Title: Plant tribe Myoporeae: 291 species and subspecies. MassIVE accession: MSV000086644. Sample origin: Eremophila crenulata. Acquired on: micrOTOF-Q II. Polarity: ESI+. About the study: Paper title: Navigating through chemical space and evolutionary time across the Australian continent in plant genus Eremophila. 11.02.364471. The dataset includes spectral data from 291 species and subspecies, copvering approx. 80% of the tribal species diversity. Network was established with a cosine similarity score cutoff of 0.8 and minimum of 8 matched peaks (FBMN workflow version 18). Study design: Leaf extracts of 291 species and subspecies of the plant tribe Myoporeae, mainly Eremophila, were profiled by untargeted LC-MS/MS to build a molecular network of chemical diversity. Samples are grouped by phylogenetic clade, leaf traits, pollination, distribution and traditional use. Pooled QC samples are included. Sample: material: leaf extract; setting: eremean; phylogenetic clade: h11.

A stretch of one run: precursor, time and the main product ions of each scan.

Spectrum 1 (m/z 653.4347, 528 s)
m/z 159.117 : 33 | 189.090 : 18 | 197.135 : 11 | 243.137 : 11 | 243.207 : 12 | 253.194 : 51 | 254.195 : 21 | 255.204 : 11 | 261.152 : 13 | 271.206 : 19 | 273.226 : 28 | 281.197 : 22 | 299.200 : 100 | 300.203 : 19 | 301.219 : 61 | 302.217 : 17 | 317.209 : 28 | 319.224 : 30

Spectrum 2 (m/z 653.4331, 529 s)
m/z 159.121 : 34 | 160.123 : 11 | 197.134 : 18 | 215.143 : 11 | 243.138 : 27 | 253.193 : 90 | 254.201 : 14 | 255.222 : 11 | 261.149 : 13 | 271.206 : 27 | 273.223 : 35 | 281.189 : 30 | 299.201 : 100 | 300.205 : 28 | 301.216 : 99 | 302.223 : 17 | 317.214 : 28 | 319.229 : 44

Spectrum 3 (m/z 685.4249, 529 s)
m/z 163.037 : 16 | 219.060 : 11 | 229.122 : 17 | 239.187 : 11 | 275.128 : 15 | 285.185 : 96 | 286.189 : 18 | 287.191 : 10 | 295.166 : 20 | 301.214 : 46 | 302.222 : 11 | 313.179 : 100 | 314.188 : 22 | 319.227 : 21 | 331.191 : 33 | 332.192 : 10 | 337.229 : 12 | 349.199 : 29

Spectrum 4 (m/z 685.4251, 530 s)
m/z 163.037 : 11 | 239.182 : 10 | 263.130 : 8 | 267.177 : 9 | 273.225 : 10 | 275.125 : 10 | 285.186 : 100 | 286.193 : 12 | 295.169 : 9 | 299.199 : 11 | 301.215 : 45 | 302.219 : 9 | 313.179 : 88 | 314.181 : 15 | 319.223 : 20 | 331.195 : 22 | 332.193 : 9 | 349.200 : 30

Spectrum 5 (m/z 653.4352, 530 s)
m/z 159.117 : 27 | 189.093 : 18 | 197.141 : 21 | 229.137 : 14 | 243.137 : 16 | 253.193 : 84 | 254.201 : 21 | 255.202 : 23 | 261.149 : 19 | 271.207 : 44 | 273.222 : 40 | 281.191 : 29 | 299.199 : 100 | 300.199 : 37 | 301.215 : 94 | 302.220 : 24 | 317.209 : 42 | 319.229 : 44

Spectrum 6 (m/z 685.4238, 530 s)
m/z 163.037 : 14 | 219.061 : 8 | 229.117 : 13 | 239.179 : 10 | 243.138 : 8 | 273.226 : 13 | 275.135 : 12 | 285.185 : 90 | 286.186 : 27 | 295.166 : 29 | 301.217 : 49 | 302.213 : 12 | 313.179 : 100 | 314.183 : 16 | 319.230 : 19 | 331.191 : 31 | 337.235 : 17 | 349.201 : 30

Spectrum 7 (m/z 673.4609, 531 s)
m/z 163.041 : 4 | 175.070 : 7 | 189.093 : 7 | 199.147 : 4 | 217.151 : 4 | 255.211 : 9 | 273.219 : 27 | 274.222 : 6 | 283.200 : 4 | 288.206 : 3 | 301.217 : 100 | 302.220 : 17 | 317.225 : 4 | 319.225 : 42 | 319.292 : 6 | 320.233 : 7 | 337.234 : 12 | 338.242 : 7

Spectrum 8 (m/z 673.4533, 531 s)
m/z 109.099 : 5 | 163.038 : 6 | 175.077 : 6 | 189.089 : 6 | 195.095 : 5 | 245.162 : 5 | 255.206 : 8 | 255.269 : 6 | 273.223 : 29 | 274.225 : 9 | 299.193 : 10 | 301.216 : 100 | 302.215 : 36 | 317.222 : 9 | 319.227 : 37 | 320.229 : 6 | 337.240 : 11 | 338.234 : 9

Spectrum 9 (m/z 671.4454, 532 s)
m/z 109.099 : 7 | 177.090 : 7 | 178.063 : 8 | 189.090 : 12 | 199.145 : 10 | 263.177 : 8 | 271.200 : 14 | 272.219 : 9 | 273.219 : 26 | 293.274 : 7 | 299.201 : 41 | 301.218 : 100 | 302.220 : 25 | 317.210 : 24 | 319.229 : 50 | 320.231 : 7 | 329.326 : 9 | 337.234 : 27

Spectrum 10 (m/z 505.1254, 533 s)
m/z 81.033 : 5 | 85.028 : 6 | 85.112 : 7 | 99.041 : 8 | 109.028 : 19 | 127.037 : 17 | 187.069 : 16 | 188.085 : 7 | 301.070 : 100 | 302.078 : 25

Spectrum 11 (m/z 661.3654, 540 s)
m/z 123.113 : 10 | 175.072 : 15 | 187.080 : 9 | 203.102 : 8 | 219.067 : 10 | 229.125 : 22 | 239.177 : 10 | 257.119 : 20 | 267.176 : 13 | 275.122 : 32 | 285.183 : 89 | 286.185 : 26 | 295.169 : 18 | 296.174 : 9 | 313.178 : 100 | 314.180 : 17 | 331.187 : 41 | 332.187 : 19

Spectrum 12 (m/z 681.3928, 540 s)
m/z 95.085 : 14 | 131.087 : 12 | 189.092 : 11 | 217.120 : 9 | 229.126 : 25 | 239.177 : 13 | 257.118 : 27 | 271.202 : 10 | 275.132 : 43 | 276.133 : 12 | 285.185 : 100 | 286.185 : 23 | 295.166 : 11 | 313.180 : 86 | 314.180 : 31 | 331.186 : 48 | 332.195 : 11 | 333.208 : 18

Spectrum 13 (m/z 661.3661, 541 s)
m/z 171.122 : 9 | 173.063 : 8 | 175.073 : 9 | 219.061 : 10 | 229.126 : 27 | 239.180 : 12 | 249.121 : 10 | 257.121 : 19 | 261.107 : 12 | 263.163 : 11 | 275.126 : 52 | 285.188 : 86 | 286.183 : 21 | 295.167 : 19 | 313.178 : 100 | 314.184 : 24 | 331.191 : 31 | 332.193 : 12

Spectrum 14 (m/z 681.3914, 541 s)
m/z 109.101 : 12 | 229.130 : 10 | 239.178 : 9 | 253.187 : 10 | 257.117 : 19 | 271.207 : 9 | 275.127 : 26 | 276.133 : 10 | 285.185 : 100 | 286.188 : 21 | 295.169 : 12 | 299.201 : 8 | 305.213 : 12 | 313.178 : 76 | 314.182 : 19 | 331.191 : 37 | 333.204 : 26 | 351.220 : 11

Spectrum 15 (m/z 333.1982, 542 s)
m/z 69.069 : 57 | 79.053 : 54 | 81.069 : 92 | 93.068 : 84 | 95.086 : 53 | 105.070 : 45 | 107.086 : 62 | 109.100 : 67 | 119.086 : 64 | 131.086 : 55 | 133.102 : 67 | 145.102 : 68 | 147.115 : 64 | 157.103 : 48 | 159.115 : 49 | 183.117 : 68 | 229.125 : 54 | 276.230 : 100

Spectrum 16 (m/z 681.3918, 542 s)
m/z 129.067 : 13 | 187.073 : 15 | 229.121 : 20 | 253.232 : 11 | 257.115 : 12 | 271.204 : 16 | 275.126 : 26 | 285.184 : 95 | 286.189 : 28 | 295.165 : 18 | 299.201 : 13 | 305.209 : 14 | 313.178 : 100 | 314.179 : 21 | 315.193 : 13 | 331.189 : 51 | 333.206 : 29 | 351.226 : 12

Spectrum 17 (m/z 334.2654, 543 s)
m/z 69.068 : 20 | 74.060 : 36 | 81.071 : 22 | 91.055 : 31 | 93.070 : 25 | 95.087 : 20 | 105.070 : 37 | 107.086 : 25 | 109.102 : 15 | 121.102 : 16 | 129.067 : 19 | 131.087 : 25 | 143.085 : 22 | 145.099 : 23 | 159.111 : 19 | 276.231 : 100 | 277.240 : 15 | 316.257 : 20

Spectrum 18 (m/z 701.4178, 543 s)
m/z 109.102 : 15 | 131.088 : 14 | 143.087 : 13 | 145.102 : 14 | 157.102 : 14 | 201.163 : 14 | 229.158 : 13 | 253.194 : 20 | 257.156 : 14 | 271.205 : 35 | 272.206 : 13 | 285.187 : 15 | 299.200 : 23 | 305.212 : 22 | 315.197 : 14 | 333.204 : 100 | 334.205 : 24 | 351.214 : 48

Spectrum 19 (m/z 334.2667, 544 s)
m/z 69.070 : 13 | 74.059 : 22 | 81.069 : 16 | 91.053 : 15 | 95.086 : 12 | 105.070 : 15 | 109.103 : 15 | 117.068 : 14 | 131.086 : 24 | 133.098 : 19 | 135.117 : 13 | 143.083 : 13 | 145.103 : 14 | 157.101 : 16 | 159.119 : 11 | 276.232 : 100 | 277.236 : 21 | 316.258 : 21

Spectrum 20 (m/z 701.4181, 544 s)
m/z 97.065 : 11 | 109.100 : 15 | 143.087 : 12 | 145.098 : 17 | 211.148 : 20 | 253.192 : 24 | 257.153 : 14 | 271.207 : 31 | 287.205 : 12 | 298.196 : 11 | 299.203 : 23 | 305.209 : 29 | 316.198 : 16 | 317.210 : 12 | 333.203 : 100 | 334.204 : 29 | 351.216 : 39 | 352.219 : 12

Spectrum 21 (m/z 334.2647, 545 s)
m/z 74.060 : 25 | 79.053 : 8 | 81.071 : 11 | 91.053 : 21 | 93.070 : 9 | 105.070 : 16 | 107.085 : 14 | 109.100 : 11 | 117.068 : 12 | 121.101 : 9 | 131.086 : 12 | 133.097 : 8 | 143.085 : 10 | 145.100 : 11 | 211.149 : 8 | 276.230 : 100 | 277.234 : 16 | 316.264 : 17

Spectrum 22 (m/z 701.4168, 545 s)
m/z 97.064 : 12 | 109.101 : 17 | 133.100 : 12 | 145.102 : 14 | 157.095 : 14 | 199.149 : 12 | 253.197 : 21 | 271.208 : 20 | 298.189 : 13 | 299.203 : 23 | 305.210 : 26 | 315.195 : 17 | 316.207 : 11 | 317.210 : 22 | 333.206 : 100 | 334.207 : 27 | 351.215 : 46 | 352.221 : 20

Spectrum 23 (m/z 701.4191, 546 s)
m/z 95.085 : 8 | 131.087 : 11 | 145.102 : 10 | 185.129 : 10 | 197.136 : 9 | 201.163 : 10 | 211.152 : 9 | 253.196 : 19 | 271.205 : 27 | 289.212 : 21 | 299.198 : 24 | 305.213 : 23 | 315.196 : 13 | 317.210 : 26 | 333.205 : 100 | 334.210 : 19 | 335.217 : 13 | 351.214 : 36

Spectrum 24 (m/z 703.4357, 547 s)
m/z 109.101 : 21 | 131.086 : 18 | 211.146 : 19 | 253.192 : 21 | 271.203 : 80 | 287.196 : 23 | 289.217 : 94 | 297.182 : 20 | 299.199 : 67 | 305.210 : 27 | 315.195 : 27 | 316.203 : 21 | 317.212 : 98 | 318.214 : 29 | 333.206 : 100 | 334.208 : 46 | 335.221 : 46 | 351.215 : 37

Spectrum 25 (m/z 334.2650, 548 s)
m/z 69.069 : 23 | 91.054 : 32 | 105.071 : 26 | 109.100 : 20 | 117.070 : 20 | 119.085 : 20 | 127.111 : 19 | 131.086 : 61 | 143.086 : 28 | 147.115 : 20 | 155.086 : 19 | 169.096 : 26 | 173.131 : 18 | 185.134 : 42 | 197.132 : 21 | 276.231 : 100 | 277.232 : 28 | 299.203 : 21

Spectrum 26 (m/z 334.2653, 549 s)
m/z 69.070 : 22 | 71.048 : 18 | 91.055 : 16 | 93.072 : 18 | 105.069 : 18 | 107.084 : 15 | 109.100 : 15 | 127.113 : 21 | 131.085 : 47 | 143.088 : 16 | 145.101 : 27 | 147.112 : 14 | 173.132 : 15 | 175.149 : 14 | 185.131 : 28 | 203.144 : 17 | 276.230 : 100 | 277.232 : 20

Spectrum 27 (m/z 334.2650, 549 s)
m/z 69.069 : 19 | 81.069 : 14 | 91.053 : 21 | 93.071 : 13 | 95.085 : 17 | 105.071 : 15 | 107.087 : 16 | 109.100 : 23 | 117.068 : 26 | 121.101 : 14 | 127.109 : 17 | 129.070 : 14 | 131.086 : 42 | 143.086 : 19 | 145.105 : 18 | 185.131 : 22 | 276.231 : 100 | 277.235 : 20

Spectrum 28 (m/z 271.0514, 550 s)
m/z 71.049 : 20 | 79.052 : 23 | 91.053 : 47 | 129.071 : 44 | 131.085 : 63 | 141.070 : 24 | 143.084 : 26 | 149.025 : 80 | 153.017 : 100 | 155.084 : 23 | 157.100 : 24 | 185.129 : 34 | 187.144 : 27 | 199.076 : 62 | 227.081 : 30 | 255.075 : 33 | 269.080 : 18 | 269.107 : 21

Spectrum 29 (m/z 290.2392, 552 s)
m/z 69.068 : 13 | 81.069 : 8 | 91.053 : 6 | 95.085 : 8 | 100.076 : 12 | 107.087 : 6 | 119.085 : 4 | 121.098 : 6 | 122.095 : 11 | 133.098 : 6 | 148.110 : 5 | 159.116 : 8 | 162.130 : 4 | 189.162 : 4 | 203.175 : 5 | 232.206 : 100 | 233.207 : 14 | 272.240 : 5

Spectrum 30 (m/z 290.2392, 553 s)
m/z 69.071 : 7 | 81.072 : 4 | 93.070 : 4 | 94.065 : 4 | 95.087 : 5 | 100.075 : 10 | 105.065 : 3 | 107.083 : 5 | 109.102 : 6 | 121.098 : 5 | 122.095 : 12 | 133.101 : 5 | 147.117 : 4 | 148.112 : 7 | 189.159 : 4 | 203.176 : 4 | 232.206 : 100 | 233.209 : 19

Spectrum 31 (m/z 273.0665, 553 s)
m/z 67.056 : 5 | 79.055 : 5 | 91.053 : 26 | 105.067 : 9 | 131.086 : 14 | 145.102 : 5 | 149.024 : 57 | 153.018 : 77 | 153.073 : 9 | 154.021 : 10 | 155.082 : 6 | 159.115 : 6 | 199.076 : 100 | 200.080 : 14 | 209.059 : 5 | 227.072 : 24 | 255.070 : 12 | 271.061 : 79

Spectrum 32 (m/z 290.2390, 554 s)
m/z 69.069 : 10 | 81.067 : 5 | 93.069 : 3 | 94.066 : 4 | 95.085 : 7 | 100.078 : 7 | 107.084 : 7 | 109.100 : 6 | 119.084 : 3 | 121.101 : 7 | 122.098 : 9 | 133.100 : 7 | 135.117 : 4 | 145.106 : 4 | 148.111 : 5 | 232.206 : 100 | 233.212 : 17 | 272.240 : 4

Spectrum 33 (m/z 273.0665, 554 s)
m/z 67.054 : 4 | 91.054 : 18 | 103.054 : 6 | 105.068 : 8 | 107.091 : 4 | 119.047 : 4 | 131.084 : 9 | 143.085 : 10 | 149.024 : 53 | 153.019 : 58 | 154.021 : 6 | 199.076 : 100 | 200.078 : 17 | 209.062 : 6 | 227.072 : 25 | 228.069 : 4 | 255.068 : 8 | 271.059 : 43

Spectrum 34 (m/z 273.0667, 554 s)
m/z 81.068 : 5 | 91.053 : 12 | 93.071 : 6 | 103.056 : 10 | 131.085 : 8 | 141.066 : 5 | 143.087 : 5 | 149.022 : 61 | 153.018 : 50 | 154.023 : 4 | 181.062 : 4 | 199.075 : 100 | 200.081 : 13 | 211.147 : 4 | 227.073 : 21 | 228.076 : 6 | 255.065 : 5 | 271.061 : 32

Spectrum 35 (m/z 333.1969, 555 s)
m/z 67.053 : 36 | 81.070 : 76 | 91.054 : 66 | 95.084 : 100 | 97.062 : 47 | 105.069 : 45 | 107.086 : 42 | 109.099 : 40 | 119.082 : 34 | 129.071 : 33 | 131.087 : 67 | 133.102 : 38 | 143.085 : 61 | 145.100 : 89 | 159.115 : 45 | 169.103 : 48 | 211.150 : 47 | 257.150 : 41

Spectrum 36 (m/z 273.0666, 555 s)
m/z 81.067 : 6 | 91.055 : 12 | 121.027 : 5 | 129.072 : 5 | 131.083 : 12 | 133.104 : 4 | 149.023 : 49 | 150.027 : 5 | 153.018 : 56 | 155.084 : 3 | 169.087 : 4 | 183.115 : 4 | 199.076 : 100 | 200.076 : 17 | 227.071 : 18 | 228.071 : 6 | 255.063 : 8 | 271.060 : 24

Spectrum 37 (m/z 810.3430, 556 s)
m/z 123.118 : 17 | 163.037 : 4 | 169.122 : 5 | 279.155 : 23 | 290.254 : 5 | 297.170 : 7 | 315.180 : 100 | 316.182 : 20 | 317.187 : 8 | 333.191 : 5 | 398.703 : 5 | 413.253 : 4 | 444.321 : 4

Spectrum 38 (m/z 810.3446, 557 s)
m/z 115.077 : 2 | 123.117 : 12 | 170.202 : 3 | 251.164 : 3 | 279.157 : 11 | 280.161 : 7 | 290.246 : 4 | 297.164 : 10 | 315.180 : 100 | 316.180 : 19 | 317.276 : 3 | 333.215 : 2

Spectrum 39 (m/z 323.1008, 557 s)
m/z 85.031 : 6 | 105.065 : 6 | 109.101 : 5 | 145.025 : 21 | 145.089 : 6 | 146.038 : 11 | 163.038 : 27 | 177.054 : 100 | 178.068 : 6 | 183.108 : 7 | 219.118 : 5 | 231.075 : 5 | 307.119 : 5

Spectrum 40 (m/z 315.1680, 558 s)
m/z 67.054 : 15 | 69.070 : 17 | 71.045 : 15 | 81.068 : 64 | 83.047 : 15 | 95.085 : 26 | 97.100 : 13 | 105.071 : 12 | 107.083 : 12 | 109.100 : 20 | 121.101 : 14 | 123.115 : 100 | 145.103 : 13 | 151.111 : 15 | 157.100 : 14 | 169.120 : 14 | 253.193 : 13 | 271.204 : 17

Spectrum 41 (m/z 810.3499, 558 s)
m/z 83.053 : 3 | 95.049 : 3 | 111.044 : 7 | 123.115 : 13 | 169.118 : 5 | 237.179 : 3 | 279.157 : 12 | 280.162 : 3 | 290.265 : 3 | 297.162 : 6 | 315.178 : 100 | 316.181 : 17 | 317.183 : 6 | 447.041 : 3 | 623.282 : 2

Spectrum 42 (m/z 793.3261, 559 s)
m/z 111.041 : 5 | 123.115 : 15 | 163.033 : 5 | 279.166 : 16 | 283.108 : 5 | 315.183 : 100 | 315.285 : 7 | 316.186 : 13 | 639.296 : 5 | 639.383 : 5 | 641.245 : 5 | 735.274 : 5

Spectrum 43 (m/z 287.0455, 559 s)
m/z 83.049 : 25 | 91.061 : 19 | 117.072 : 19 | 119.084 : 22 | 121.032 : 16 | 131.086 : 32 | 143.085 : 23 | 153.014 : 35 | 157.107 : 15 | 165.016 : 26 | 169.118 : 14 | 171.058 : 18 | 183.118 : 15 | 198.128 : 13 | 213.051 : 13 | 232.206 : 100 | 241.043 : 14 | 243.208 : 20

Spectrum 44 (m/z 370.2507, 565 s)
m/z 85.064 : 25 | 95.087 : 21 | 107.084 : 21 | 127.112 : 33 | 131.085 : 100 | 133.101 : 26 | 143.086 : 21 | 145.100 : 50 | 175.148 : 22 | 185.132 : 39 | 211.148 : 57 | 229.155 : 23 | 253.193 : 25 | 257.153 : 48 | 271.208 : 53 | 289.211 : 28 | 299.197 : 34 | 317.213 : 33

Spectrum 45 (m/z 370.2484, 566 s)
m/z 109.101 : 30 | 127.111 : 38 | 131.084 : 100 | 143.085 : 41 | 145.100 : 57 | 155.086 : 29 | 159.115 : 34 | 169.099 : 35 | 185.133 : 47 | 187.147 : 30 | 197.136 : 34 | 199.147 : 42 | 211.148 : 79 | 257.146 : 55 | 271.203 : 62 | 289.214 : 46 | 299.201 : 39 | 317.211 : 38

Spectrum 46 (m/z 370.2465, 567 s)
m/z 81.068 : 27 | 117.067 : 24 | 127.110 : 38 | 131.086 : 100 | 133.101 : 37 | 143.084 : 41 | 145.103 : 55 | 185.136 : 28 | 187.148 : 25 | 211.147 : 57 | 229.155 : 30 | 253.195 : 26 | 257.155 : 45 | 261.217 : 24 | 271.209 : 38 | 289.212 : 29 | 299.198 : 29 | 317.213 : 24

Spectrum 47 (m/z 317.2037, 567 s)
m/z 69.072 : 14 | 91.052 : 28 | 93.071 : 20 | 105.068 : 26 | 107.088 : 15 | 119.085 : 17 | 129.066 : 13 | 131.085 : 28 | 133.103 : 23 | 141.069 : 13 | 143.086 : 17 | 145.101 : 32 | 157.100 : 17 | 159.115 : 12 | 171.115 : 12 | 299.208 : 20 | 302.039 : 100 | 303.048 : 38

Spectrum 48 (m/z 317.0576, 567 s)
m/z 81.070 : 5 | 91.053 : 4 | 93.068 : 4 | 105.068 : 7 | 107.085 : 5 | 117.068 : 6 | 127.108 : 4 | 129.066 : 3 | 131.084 : 7 | 133.101 : 4 | 143.086 : 6 | 145.104 : 6 | 161.131 : 3 | 175.147 : 3 | 185.139 : 4 | 301.034 : 4 | 302.041 : 100 | 303.045 : 19

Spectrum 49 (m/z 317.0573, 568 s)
m/z 302.041 : 100 | 303.045 : 17 | 304.057 : 3

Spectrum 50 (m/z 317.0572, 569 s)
m/z 301.034 : 2 | 302.042 : 100 | 303.046 : 15 | 304.046 : 2

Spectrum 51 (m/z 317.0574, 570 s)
m/z 301.034 : 3 | 302.042 : 100 | 303.046 : 14 | 304.048 : 2

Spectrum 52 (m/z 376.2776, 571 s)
m/z 161.098 : 42 | 232.201 : 24 | 317.072 : 24 | 318.243 : 100 | 318.294 : 42 | 358.260 : 33 | 358.355 : 23

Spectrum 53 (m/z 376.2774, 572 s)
m/z 79.051 : 2 | 86.059 : 2 | 98.062 : 6 | 99.059 : 2 | 107.082 : 2 | 116.070 : 2 | 142.105 : 1 | 143.098 : 2 | 205.176 : 2 | 232.199 : 2 | 232.235 : 1 | 318.248 : 13 | 318.386 : 2 | 319.245 : 3 | 319.298 : 2 | 376.283 : 100

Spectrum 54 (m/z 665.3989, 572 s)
m/z 125.099 : 7 | 127.115 : 6 | 131.084 : 10 | 145.101 : 11 | 185.133 : 11 | 199.153 : 11 | 223.146 : 6 | 243.172 : 7 | 251.179 : 22 | 269.188 : 54 | 270.196 : 15 | 287.199 : 90 | 288.209 : 33 | 297.183 : 22 | 315.195 : 100 | 316.197 : 22 | 333.201 : 48 | 334.205 : 13

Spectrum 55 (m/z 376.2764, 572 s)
m/z 69.072 : 10 | 70.066 : 7 | 79.064 : 8 | 86.065 : 13 | 87.042 : 12 | 98.061 : 60 | 107.047 : 8 | 116.071 : 14 | 121.097 : 7 | 124.075 : 13 | 168.124 : 6 | 213.160 : 7 | 232.208 : 16 | 318.245 : 100 | 319.247 : 23 | 320.255 : 8 | 341.201 : 9 | 358.276 : 10

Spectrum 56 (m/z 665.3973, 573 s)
m/z 127.110 : 7 | 143.085 : 9 | 145.100 : 12 | 159.117 : 11 | 185.131 : 9 | 241.117 : 7 | 241.197 : 13 | 251.179 : 30 | 269.188 : 74 | 270.190 : 19 | 287.200 : 100 | 288.201 : 21 | 297.186 : 29 | 298.189 : 7 | 315.196 : 96 | 316.199 : 26 | 333.206 : 57 | 334.209 : 26

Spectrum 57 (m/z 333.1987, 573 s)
m/z 69.033 : 36 | 81.068 : 30 | 91.054 : 44 | 97.064 : 34 | 105.069 : 49 | 107.086 : 45 | 109.100 : 40 | 117.070 : 49 | 129.069 : 44 | 131.085 : 100 | 143.085 : 44 | 145.102 : 49 | 157.104 : 33 | 159.114 : 37 | 173.130 : 28 | 183.120 : 30 | 185.133 : 87 | 195.118 : 38

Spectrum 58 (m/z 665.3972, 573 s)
m/z 145.103 : 5 | 159.118 : 6 | 185.130 : 7 | 195.117 : 5 | 241.194 : 4 | 251.179 : 25 | 259.209 : 4 | 269.190 : 55 | 270.196 : 9 | 287.201 : 84 | 288.204 : 15 | 297.188 : 19 | 298.181 : 6 | 315.195 : 100 | 316.198 : 22 | 316.260 : 5 | 333.204 : 44 | 334.206 : 10

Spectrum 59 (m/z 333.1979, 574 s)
m/z 69.033 : 49 | 81.070 : 36 | 91.054 : 60 | 95.087 : 36 | 97.065 : 31 | 107.086 : 41 | 117.069 : 44 | 125.095 : 49 | 131.086 : 100 | 143.086 : 34 | 145.101 : 44 | 157.098 : 35 | 173.131 : 35 | 175.148 : 30 | 183.115 : 37 | 185.132 : 97 | 195.115 : 41 | 297.184 : 32

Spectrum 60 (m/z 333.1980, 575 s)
m/z 69.033 : 53 | 81.070 : 46 | 91.054 : 57 | 93.070 : 36 | 105.070 : 43 | 107.085 : 47 | 109.100 : 34 | 117.071 : 48 | 125.096 : 49 | 129.071 : 32 | 131.086 : 100 | 143.085 : 53 | 145.101 : 57 | 159.119 : 34 | 173.132 : 36 | 183.117 : 41 | 185.134 : 81 | 297.185 : 33
